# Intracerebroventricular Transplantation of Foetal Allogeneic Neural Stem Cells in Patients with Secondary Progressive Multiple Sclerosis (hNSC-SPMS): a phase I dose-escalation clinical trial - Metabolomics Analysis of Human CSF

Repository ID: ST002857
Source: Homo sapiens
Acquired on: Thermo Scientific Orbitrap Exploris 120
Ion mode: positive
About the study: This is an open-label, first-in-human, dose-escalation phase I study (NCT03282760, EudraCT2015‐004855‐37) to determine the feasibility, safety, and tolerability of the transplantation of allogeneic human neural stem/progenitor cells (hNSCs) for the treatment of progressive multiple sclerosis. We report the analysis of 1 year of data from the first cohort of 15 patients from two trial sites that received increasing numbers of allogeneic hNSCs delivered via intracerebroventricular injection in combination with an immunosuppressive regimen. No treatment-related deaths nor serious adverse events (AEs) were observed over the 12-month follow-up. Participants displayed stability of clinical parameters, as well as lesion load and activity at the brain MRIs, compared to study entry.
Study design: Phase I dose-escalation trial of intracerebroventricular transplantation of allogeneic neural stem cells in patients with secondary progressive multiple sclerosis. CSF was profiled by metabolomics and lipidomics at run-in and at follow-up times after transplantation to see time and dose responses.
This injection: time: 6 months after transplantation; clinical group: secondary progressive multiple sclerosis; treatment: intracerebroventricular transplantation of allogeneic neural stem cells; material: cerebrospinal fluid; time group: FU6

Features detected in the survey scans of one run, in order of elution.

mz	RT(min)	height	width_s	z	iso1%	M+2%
669.1749	2.62	4.4e4	3	-	-	-
355.0700	2.63	7.4e5	1	-	-	-
613.1480	2.63	5.3e5	1	1	54	29
711.1281	2.63	3.5e5	1	1	64	44
783.1673	2.63	3.3e5	2	1	66	51
373.0807	2.63	2.9e5	1	-	-	-
651.1042	2.63	1.7e5	1	-	-	-
356.0691	2.63	1.5e5	2	-	-	-
657.1120	2.63	1.5e5	1	-	-	-
357.0669	2.63	1.3e5	1	-	-	-
556.1559	2.63	1.3e5	2	1	35	-
572.1506	2.63	1.3e5	1	1	38	-
706.1731	2.63	1.0e5	1	-	-	-
835.1238	2.63	9.1e4	5	-	-	-
797.5884	2.63	5.4e4	2	-	-	-
131.9619	2.63	5.1e4	6	-	-	-
727.1433	2.63	5.0e4	4	-	-	-
357.3012	2.63	4.8e4	8	-	-	-
778.2119	2.63	1.1e5	2	1	58	47
836.1240	2.63	9.4e4	3	1	52	-
577.1058	2.63	7.3e4	2	-	-	-
367.2455	2.63	4.8e4	14	-	-	-
605.4241	2.64	3.5e5	2	1	39	-
366.3731	2.64	2.2e5	4	1	34	-
423.3083	2.64	1.7e5	2	1	23	-
649.1244	2.64	8.5e4	2	1	41	44
611.1686	2.64	7.8e4	2	-	-	-
513.1078	2.64	4.6e4	5	-	-	-
562.1289	2.64	4.4e4	5	-	-	-
637.1094	2.64	3.2e5	1	1	56	31
713.1077	2.64	2.7e5	1	1	56	39
682.3638	2.64	1.9e5	1	1	38	-
632.1538	2.64	1.7e5	1	-	-	-
554.1764	2.64	1.5e5	4	1	51	27
593.1583	2.64	9.0e4	2	1	52	-
656.2266	2.64	7.9e4	2	-	-	-
813.6850	2.64	6.9e4	1	-	-	-
556.4422	2.65	4.0e5	2	1	28	-
700.3145	2.65	3.9e5	1	1	37	-
727.2754	2.65	3.6e5	1	1	45	-
913.1985	2.65	1.4e5	5	-	-	-
680.3481	2.65	1.2e5	1	-	-	-
795.2624	2.65	1.1e5	1	-	-	-
863.2501	2.65	7.3e4	1	-	-	-
764.1792	2.65	4.8e4	5	-	-	-
113.0711	2.65	5.0e5	1	-	-	-
124.0871	2.65	4.6e5	1	-	-	-
83.0605	2.65	3.8e5	1	-	-	-
87.0918	2.65	2.3e5	1	-	-	-
512.4160	2.66	7.1e5	2	1	28	-
658.2058	2.66	1.6e5	2	1	46	32
762.1805	2.66	8.7e4	5	-	-	-
171.1492	2.66	8.5e4	11	-	-	-
616.1453	2.66	7.2e4	3	-	-	-
361.2222	2.66	4.6e4	12	-	-	-
651.1039	2.66	2.8e5	1	1	44	39
657.1123	2.66	2.0e5	1	1	56	31
914.1961	2.66	1.2e5	5	-	-	-
770.8516	2.66	9.7e4	4	-	-	-
763.1812	2.66	8.3e4	5	-	-	-
406.9527	2.66	4.4e4	5	-	-	-
468.3897	2.67	6.9e5	2	1	28	-
767.1365	2.67	8.7e4	4	1	60	53
622.0782	2.67	7.3e4	5	-	-	-
88.1122	2.67	6.8e4	10	-	-	-
623.0755	2.67	5.4e4	5	-	-	-
556.8602	2.67	4.6e4	9	-	-	-
223.9884	2.67	4.8e4	12	-	-	-
80.0495	2.68	7.3e5	12	-	-	-
553.2565	2.68	7.1e5	1	1	37	-
713.1074	2.68	4.0e5	2	1	59	48
548.3011	2.68	2.6e5	2	1	36	-
380.3372	2.68	2.6e5	2	1	22	-
531.2744	2.68	1.8e5	1	1	40	-
708.1515	2.68	1.7e5	1	-	-	-
710.1498	2.68	8.0e4	1	-	-	-
771.5763	2.68	5.4e4	3	2	77	-
424.3634	2.68	4.5e5	2	1	23	-
545.0798	2.68	3.8e5	1	1	45	25
427.3031	2.68	3.3e5	1	1	31	-
795.5753	2.68	1.9e5	4	2	90	-
690.1413	2.68	1.5e5	1	1	56	40
655.1045	2.68	1.0e5	1	-	-	-
540.1242	2.68	8.0e4	1	-	-	-
821.5889	2.68	5.7e4	5	-	-	-
797.5893	2.68	4.7e4	3	-	-	-
763.0841	2.69	4.7e5	1	1	70	44
762.5920	2.69	2.0e5	9	1	21	-
621.0777	2.69	1.3e5	9	-	-	-
691.3140	2.69	1.2e5	1	-	-	-
717.0788	2.69	1.0e5	1	-	-	-
813.6207	2.69	8.7e4	9	1	34	-
695.0968	2.69	8.0e4	2	1	52	-
742.5754	2.69	6.4e4	4	-	-	-
836.6162	2.69	6.0e4	13	-	-	-
902.5857	2.69	4.5e4	4	-	-	-
507.0946	2.69	4.4e4	4	-	-	-
135.0030	2.69	5.4e5	2	-	-	-
171.9430	2.69	3.4e5	1	-	-	-
427.2456	2.69	3.2e5	1	-	-	-
322.0778	2.69	2.9e5	2	-	-	-
773.0740	2.69	1.8e5	1	1	44	51
173.9412	2.69	1.7e5	1	-	-	-
561.1111	2.69	1.6e5	1	-	-	-
788.6124	2.69	1.6e5	16	1	44	-
338.1268	2.69	1.0e5	2	-	-	-
795.6097	2.69	8.8e4	7	-	-	-
397.2926	2.69	8.2e4	1	-	-	-
213.1418	2.69	8.0e4	8	-	-	-
785.6539	2.69	5.5e4	4	-	-	-
744.5911	2.69	5.5e4	6	1	46	-
336.1298	2.70	6.9e5	2	-	-	-
341.2663	2.70	5.6e5	2	1	19	-
281.0511	2.70	2.8e5	2	-	-	-
118.0864	2.70	2.6e5	12	-	-	-
316.0921	2.70	2.1e5	2	-	-	-
300.0609	2.70	1.6e5	2	-	-	-
337.1290	2.70	1.1e5	2	-	-	-
314.1129	2.70	1.1e5	1	-	-	-
353.1370	2.70	8.9e4	2	-	-	-
925.1722	2.70	8.3e4	4	1	54	46
335.0958	2.70	6.4e4	2	-	-	-
338.1091	2.70	6.0e4	2	-	-	-
264.0903	2.70	5.7e4	2	-	-	-
136.0619	2.70	5.0e4	2	-	-	-
323.0768	2.70	4.9e4	2	-	-	-
115.0731	2.70	4.7e4	2	-	-	-
768.1185	2.70	4.6e4	1	-	-	-
283.0480	2.70	4.5e4	2	-	-	-
80.9479	2.70	4.4e4	2	-	-	-
702.8640	2.70	1.6e5	8	-	-	-
499.1285	2.70	1.0e5	1	-	-	-
785.0862	2.70	5.6e4	7	-	-	-
919.5457	2.70	5.4e4	4	-	-	-
798.0930	2.70	4.7e4	5	-	-	-
822.0917	2.70	4.4e4	3	2	83	-
521.1184	2.70	1.2e5	1	1	48	-
809.0845	2.70	1.0e5	3	1	53	-
523.0977	2.70	8.2e4	2	-	-	-
282.0506	2.70	5.9e4	2	-	-	-
570.1712	2.71	3.9e5	1	1	38	-
505.0871	2.71	1.7e5	3	1	42	21
880.2603	2.71	8.8e4	3	-	-	-
808.0769	2.71	6.6e4	4	-	-	-
105.9537	2.72	3.4e5	5	-	-	-
817.1936	2.72	2.9e5	4	-	-	-
403.1275	2.72	2.3e5	1	-	-	-
373.0980	2.72	2.0e5	4	-	-	-
69.0446	2.72	1.5e5	12	-	-	-
430.3221	2.72	1.4e5	2	-	-	-
420.1541	2.72	8.6e4	1	-	-	-
763.0840	2.72	3.1e5	1	1	69	46
655.1041	2.72	1.9e5	1	1	59	-
690.1416	2.72	1.1e5	2	1	68	-
695.0967	2.72	7.9e4	4	-	-	-
696.0971	2.72	5.9e4	2	-	-	-
882.2598	2.72	4.6e4	4	-	-	-
87.0918	2.73	3.7e5	1	-	-	-
861.1810	2.73	2.1e5	6	1	43	25
101.0711	2.73	1.8e5	1	-	-	-
163.0978	2.73	1.6e5	2	-	-	-
380.3372	2.73	1.4e5	2	-	-	-
125.0711	2.73	1.1e5	1	-	-	-
153.1134	2.73	1.1e5	2	-	-	-
179.0927	2.73	7.9e4	2	-	-	-
176.1056	2.73	7.0e4	2	-	-	-
101.1075	2.73	5.6e4	2	-	-	-
108.0684	2.73	5.2e4	4	-	-	-
818.1925	2.73	2.1e5	4	1	81	50
840.1581	2.73	1.6e5	3	1	83	-
88.0758	2.73	8.0e4	12	-	-	-
843.1566	2.73	6.9e4	4	1	63	-
165.1134	2.73	6.3e4	2	-	-	-
248.1699	2.73	5.4e4	5	-	-	-
110.5219	2.73	5.4e4	2	-	-	-
429.2614	2.73	5.2e4	1	-	-	-
845.1136	2.74	3.3e5	3	1	74	59
873.1799	2.74	2.0e5	6	-	-	-
336.3110	2.74	1.3e5	1	-	-	-
319.2845	2.74	1.1e5	2	-	-	-
304.2999	2.74	8.8e4	6	-	-	-
153.1386	2.74	7.2e4	5	-	-	-
387.3107	2.74	6.1e4	2	-	-	-
495.2908	2.74	5.8e4	1	-	-	-
871.1809	2.75	3.0e5	7	1	81	-
874.1801	2.75	1.1e5	6	1	58	-
230.1401	2.75	4.7e4	2	-	-	-
658.5104	2.76	1.1e5	2	1	40	-
356.0691	2.76	9.5e4	4	-	-	-
141.1023	2.76	6.3e4	8	-	-	-
794.2072	2.76	5.5e4	2	1	69	72
664.4696	2.76	5.4e4	3	-	-	-
707.4923	2.76	4.9e4	2	-	-	-
507.0946	2.76	4.7e4	4	-	-	-
175.1310	2.76	4.4e4	2	-	-	-
103.9555	2.76	6.9e5	2	-	-	-
297.2400	2.76	3.8e5	2	1	22	-
878.2858	2.76	3.1e5	4	1	83	62
785.1466	2.76	2.0e5	2	1	63	54
308.0257	2.76	1.1e5	4	-	-	-
781.1898	2.76	1.0e5	4	-	-	-
780.1909	2.76	8.5e4	2	-	-	-
75.0998	2.76	6.6e4	2	-	-	-
783.1874	2.76	5.0e4	12	-	-	-
882.1855	2.76	4.5e4	5	-	-	-
247.1666	2.77	3.7e5	20	-	-	-
158.0964	2.77	1.1e5	12	-	-	-
799.1626	2.77	9.5e4	3	1	74	61
616.1222	2.77	7.0e4	5	1	39	-
122.0966	2.77	4.8e4	11	-	-	-
861.2034	2.77	4.8e5	6	1	31	13
355.0700	2.77	3.8e5	6	-	-	-
703.2145	2.77	3.0e5	4	1	63	37
839.1761	2.77	6.3e4	3	-	-	-
131.9037	2.77	4.8e4	9	-	-	-
876.2674	2.78	5.2e5	3	1	70	41
331.2844	2.78	2.0e5	1	-	-	-
614.4840	2.78	2.0e5	2	1	33	-
427.2456	2.78	1.8e5	1	-	-	-
667.1769	2.78	1.7e5	3	1	60	26
248.0590	2.78	1.4e5	5	-	-	-
329.1597	2.78	1.3e5	5	-	-	-
595.1559	2.78	9.3e4	4	1	33	-
150.1277	2.78	9.0e4	15	-	-	-
820.2116	2.78	8.3e4	4	-	-	-
166.0974	2.78	7.8e4	4	-	-	-
842.1817	2.78	6.0e4	2	-	-	-
799.1830	2.78	4.6e4	4	-	-	-
299.2582	2.78	4.5e4	11	-	-	-
123.9645	2.78	6.3e5	1	-	-	-
716.2298	2.78	2.5e5	3	1	71	51
102.1279	2.78	2.4e5	13	-	-	-
447.1846	2.78	8.3e4	1	-	-	-
877.1890	2.79	6.9e5	5	1	69	66
570.4579	2.79	2.2e5	1	1	30	-
629.0983	2.79	2.1e5	1	-	-	-
565.0822	2.79	1.9e5	1	1	44	-
663.4661	2.79	1.4e5	3	-	-	-
312.3261	2.79	1.0e5	2	-	-	-
561.1112	2.79	6.3e4	1	-	-	-
540.1242	2.79	4.7e5	1	1	47	27
469.3137	2.79	4.0e5	1	1	20	-
523.0977	2.79	3.9e5	1	1	32	-
593.1580	2.79	2.3e5	4	1	44	-
448.1167	2.79	1.3e5	5	-	-	-
840.1811	2.79	1.2e5	3	1	50	-
583.0929	2.79	9.8e4	1	-	-	-
271.2268	2.79	5.6e4	7	-	-	-
619.4396	2.79	3.7e5	2	1	34	9
697.0763	2.79	1.2e5	1	-	-	-
923.1944	2.79	1.2e5	5	1	78	69
613.0671	2.79	9.6e4	2	-	-	-
217.1046	2.79	8.5e4	14	-	-	-
383.2042	2.79	7.7e4	6	-	-	-
833.6511	2.79	6.7e4	5	-	-	-
575.4133	2.80	6.3e5	3	1	39	-
135.0029	2.80	5.1e5	2	-	-	-
216.9227	2.80	3.0e5	4	-	-	-
811.6690	2.80	7.9e4	5	1	48	-
132.9873	2.80	7.9e4	1	-	-	-
791.5763	2.80	7.5e4	2	-	-	-
374.3032	2.80	6.9e4	3	-	-	-
756.5518	2.80	6.7e4	3	-	-	-
794.5680	2.80	6.0e4	3	-	-	-
818.6033	2.80	5.8e4	4	-	-	-
597.2015	2.80	5.2e4	2	-	-	-
406.9525	2.80	5.1e4	1	-	-	-
807.6359	2.80	4.7e4	5	-	-	-
429.0888	2.80	6.9e5	2	1	25	21
124.0870	2.80	6.3e5	1	-	-	-
401.0755	2.80	5.8e5	2	1	19	17
415.0369	2.80	5.1e5	2	1	25	20
391.0912	2.80	4.2e5	2	1	25	19
473.1151	2.80	4.2e5	2	1	35	22
140.0683	2.80	3.6e5	3	-	-	-
87.0918	2.80	3.3e5	1	-	-	-
467.1241	2.80	3.3e5	2	1	28	-
447.0999	2.80	2.5e5	2	1	31	20
270.9777	2.80	2.3e5	2	-	-	-
171.9429	2.80	2.2e5	1	-	-	-
553.1005	2.80	1.2e5	2	1	44	-
173.9412	2.80	1.2e5	1	-	-	-
835.6022	2.80	1.0e5	3	-	-	-
82.0481	2.80	1.0e5	4	-	-	-
382.0447	2.80	9.7e4	2	-	-	-
414.1071	2.80	8.3e4	1	-	-	-
82.0527	2.80	7.5e4	3	-	-	-
858.5984	2.80	7.1e4	2	1	58	-
535.1706	2.80	6.8e4	1	-	-	-
900.5705	2.80	6.5e4	5	-	-	-
764.5570	2.80	5.9e4	4	1	60	-
326.9667	2.80	5.9e4	1	-	-	-
503.1623	2.80	5.8e4	2	-	-	-
341.0179	2.80	4.9e4	1	-	-	-
878.5795	2.80	4.9e4	1	-	-	-
173.0785	2.80	4.5e4	3	-	-	-
101.1075	2.80	4.5e4	3	-	-	-
766.5724	2.80	4.4e4	4	-	-	-
73.0466	2.81	2.3e5	1	-	-	-
359.0284	2.81	1.7e5	3	1	16	-
431.0681	2.81	1.5e5	2	-	-	-
725.1437	2.81	7.2e4	2	1	54	39
491.1620	2.81	6.0e4	1	-	-	-
174.0292	2.81	5.9e4	3	-	-	-
80.9479	2.81	5.8e4	2	-	-	-
675.6765	2.81	1.9e5	2	1	51	-
711.1281	2.81	1.9e5	1	1	46	31
731.6069	2.81	5.7e4	11	-	-	-
499.9048	2.81	4.7e4	4	-	-	-
482.4054	2.82	5.0e5	3	1	23	-
526.4316	2.82	3.3e5	1	1	23	-
321.3152	2.82	2.6e5	3	1	21	-
570.4580	2.82	1.1e5	1	-	-	-
763.0839	2.82	1.1e5	1	1	77	-
821.0852	2.82	5.8e4	3	2	120	-
505.0871	2.82	1.6e5	2	1	33	27
807.5744	2.82	6.6e4	2	-	-	-
525.0951	2.82	6.3e4	3	-	-	-
919.5462	2.82	5.7e4	5	-	-	-
360.3239	2.83	1.4e5	1	-	-	-
783.0688	2.83	1.4e5	2	-	-	-
809.0843	2.83	9.3e4	3	-	-	-
225.0429	2.83	6.7e4	1	-	-	-
695.0968	2.83	6.2e4	3	1	50	55
785.0856	2.83	5.2e4	2	-	-	-
796.0769	2.83	1.5e5	2	2	64	-
239.2370	2.83	1.2e5	2	-	-	-
234.1320	2.83	1.2e5	1	-	-	-
713.1069	2.83	8.1e4	1	-	-	-
820.5828	2.83	5.9e4	4	-	-	-
437.1936	2.83	5.7e4	2	-	-	-
353.2663	2.84	1.1e5	2	-	-	-
124.0870	2.84	5.8e5	1	-	-	-
113.0711	2.84	5.3e5	1	-	-	-
425.2875	2.84	4.9e5	1	1	29	-
785.1467	2.84	4.1e5	2	1	54	45
721.1852	2.84	3.3e5	3	1	59	41
87.0918	2.84	2.2e5	1	-	-	-
905.0801	2.84	2.1e5	2	1	85	84
780.1911	2.84	8.2e4	2	-	-	-
822.0925	2.84	7.2e4	2	-	-	-
719.2281	2.84	7.0e4	2	-	-	-
420.3321	2.84	6.7e4	1	-	-	-
901.5757	2.84	6.1e4	1	-	-	-
223.9884	2.84	5.1e4	2	-	-	-
917.1526	2.84	4.5e4	2	-	-	-
810.0902	2.84	4.4e4	3	-	-	-
125.0711	2.84	4.4e4	2	-	-	-
147.9837	2.84	4.8e5	2	-	-	-
702.2142	2.84	3.4e5	3	1	51	34
716.2297	2.84	2.9e5	3	1	63	-
350.3266	2.84	1.9e5	1	-	-	-
635.1299	2.84	1.7e5	4	1	51	30
540.8897	2.84	1.6e5	12	-	-	-
727.1231	2.84	1.4e5	2	1	68	-
311.2557	2.84	1.3e5	1	-	-	-
628.1955	2.84	1.1e5	2	-	-	-
651.1257	2.84	1.1e5	1	1	49	-
782.1890	2.84	9.2e4	2	-	-	-
880.2821	2.84	9.1e4	1	-	-	-
769.1182	2.84	8.6e4	2	-	-	-
147.9774	2.84	7.7e4	2	-	-	-
556.8604	2.84	6.1e4	2	-	-	-
598.1484	2.84	4.7e4	2	-	-	-
438.3790	2.85	5.3e5	2	1	21	-
394.3528	2.85	4.5e5	2	1	23	-
105.9537	2.85	2.8e5	4	-	-	-
145.9792	2.85	1.5e5	2	-	-	-
174.1277	2.85	1.4e5	1	-	-	-
377.3263	2.85	1.1e5	2	-	-	-
770.1157	2.85	7.6e4	1	-	-	-
167.0553	2.85	5.8e5	1	-	-	-
375.0949	2.86	7.4e5	2	1	22	-
322.0778	2.86	5.4e5	2	-	-	-
264.0901	2.86	1.4e5	2	-	-	-
315.0930	2.87	7.0e5	2	-	-	-
541.1435	2.87	4.4e5	2	-	-	-
73.0465	2.87	4.3e5	2	-	-	-
168.0549	2.87	2.9e5	2	-	-	-
150.0444	2.87	2.6e5	2	-	-	-
282.0510	2.87	2.6e5	2	-	-	-
577.1026	2.87	7.0e5	2	1	28	-
543.1007	2.87	3.7e5	3	-	-	-
283.0485	2.87	2.4e5	2	-	-	-
191.0709	2.87	1.5e5	2	-	-	-
298.0818	2.88	4.2e5	2	-	-	-
617.0907	2.88	3.2e5	2	-	-	-
568.1916	2.88	3.0e5	3	-	-	-
281.0463	2.88	2.5e5	2	-	-	-
816.5884	2.88	1.8e5	3	-	-	-
300.0610	2.88	1.7e5	2	-	-	-
207.0293	2.88	1.5e5	2	-	-	-
261.1309	2.88	1.4e5	3	-	-	-
308.0257	2.88	5.4e5	2	-	-	-
299.0793	2.88	4.5e5	2	-	-	-
584.1108	2.88	3.4e5	2	-	-	-
834.5983	2.88	2.9e5	3	-	-	-
795.5750	2.88	2.1e5	6	-	-	-
249.0585	2.88	2.0e5	3	-	-	-
316.0924	2.88	1.5e5	2	-	-	-
